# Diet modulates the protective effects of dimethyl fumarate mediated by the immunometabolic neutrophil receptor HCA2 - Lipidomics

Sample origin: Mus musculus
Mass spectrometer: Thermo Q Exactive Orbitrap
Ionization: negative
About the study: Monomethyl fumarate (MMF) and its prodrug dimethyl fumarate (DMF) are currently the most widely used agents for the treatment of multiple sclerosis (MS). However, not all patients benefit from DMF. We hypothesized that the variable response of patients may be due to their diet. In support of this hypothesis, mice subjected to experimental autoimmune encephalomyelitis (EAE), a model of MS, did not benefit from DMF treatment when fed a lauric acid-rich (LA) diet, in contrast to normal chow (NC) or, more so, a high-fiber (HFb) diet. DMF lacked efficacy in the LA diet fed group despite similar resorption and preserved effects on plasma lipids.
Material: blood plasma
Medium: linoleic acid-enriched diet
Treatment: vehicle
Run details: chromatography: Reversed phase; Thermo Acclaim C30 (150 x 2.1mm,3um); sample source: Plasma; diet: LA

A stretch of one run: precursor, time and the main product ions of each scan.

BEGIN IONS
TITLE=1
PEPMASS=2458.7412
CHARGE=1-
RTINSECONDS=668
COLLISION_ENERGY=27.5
223.0021 6
232.1358 3
241.0126 12
283.2647 22
305.2495 25
419.2589 12
461.8826 3
581.3094 13
599.3193 5
725.4324 4
834.2349 4
887.5670 100
888.5746 22
2210.1890 5
END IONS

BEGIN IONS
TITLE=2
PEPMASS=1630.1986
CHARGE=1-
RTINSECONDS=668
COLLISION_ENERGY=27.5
113.8639 2
192.6121 3
279.2330 100
279.2627 7
283.2650 38
364.0906 4
434.2643 3
508.3409 4
770.5638 29
832.8671 5
1332.8992 5
1506.5001 5
END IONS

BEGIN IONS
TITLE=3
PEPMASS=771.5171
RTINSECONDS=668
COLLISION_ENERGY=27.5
91.9722 3
91.9789 2
168.0442 5
224.0706 4
279.2329 100
280.2363 72
283.2640 35
284.2675 25
509.3459 3
END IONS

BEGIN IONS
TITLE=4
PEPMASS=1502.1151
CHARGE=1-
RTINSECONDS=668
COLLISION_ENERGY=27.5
113.1123 4
181.4326 3
209.4008 4
253.2174 9
255.2330 28
281.2486 100
291.9677 4
716.5248 18
1125.5388 5
1236.7065 4
END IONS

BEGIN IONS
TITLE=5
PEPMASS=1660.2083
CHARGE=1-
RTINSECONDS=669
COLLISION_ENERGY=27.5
124.9432 34
135.5236 48
157.8988 47
263.0028 58
279.2327 97
352.9162 56
645.8104 71
1432.2377 100
END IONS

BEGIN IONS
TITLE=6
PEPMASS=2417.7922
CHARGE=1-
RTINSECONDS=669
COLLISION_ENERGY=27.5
255.7874 8
279.2327 100
280.2376 18
283.2641 29
286.3446 8
300.0682 8
361.2398 10
770.5743 26
771.5777 20
971.2141 11
1116.4760 10
1284.1840 11
1560.2002 12
END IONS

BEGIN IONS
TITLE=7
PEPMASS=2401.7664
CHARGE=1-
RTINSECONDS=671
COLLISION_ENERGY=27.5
279.2330 100
280.2363 8
283.2642 34
284.2675 3
508.3406 8
770.5711 47
771.5750 10
END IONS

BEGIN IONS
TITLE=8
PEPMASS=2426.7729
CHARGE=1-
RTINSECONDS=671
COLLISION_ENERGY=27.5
279.2328 100
280.2372 12
283.2643 44
303.2341 22
304.2358 9
338.2129 5
508.3383 9
654.6196 8
770.5702 35
771.5786 11
794.5845 12
1216.0807 9
1392.9814 9
1617.6555 9
END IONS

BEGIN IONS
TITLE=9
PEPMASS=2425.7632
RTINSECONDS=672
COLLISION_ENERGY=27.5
261.1174 16
261.6552 19
279.2332 100
283.2635 32
303.2321 35
382.1505 16
417.7319 17
656.0594 21
770.5735 26
794.5765 24
878.0878 27
END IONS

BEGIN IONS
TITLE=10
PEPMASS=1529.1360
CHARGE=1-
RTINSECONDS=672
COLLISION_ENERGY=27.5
115.8908 11
121.7313 11
267.2573 13
281.2483 100
282.2523 41
594.6854 12
701.8519 14
721.9569 13
775.9416 12
784.8575 13
END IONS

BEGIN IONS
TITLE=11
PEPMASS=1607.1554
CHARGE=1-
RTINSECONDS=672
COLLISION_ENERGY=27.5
123.3486 7
130.0441 8
247.3967 11
279.2323 100
280.2367 26
283.2639 33
290.0006 14
302.0043 11
403.0522 14
520.0936 14
770.5785 17
771.5712 30
906.5626 15
END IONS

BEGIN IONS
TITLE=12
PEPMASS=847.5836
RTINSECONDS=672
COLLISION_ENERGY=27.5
59.0331 5
61.9882 100
91.9713 27
91.9778 54
279.2348 15
280.2380 19
281.2416 9
283.2667 9
621.8240 7
END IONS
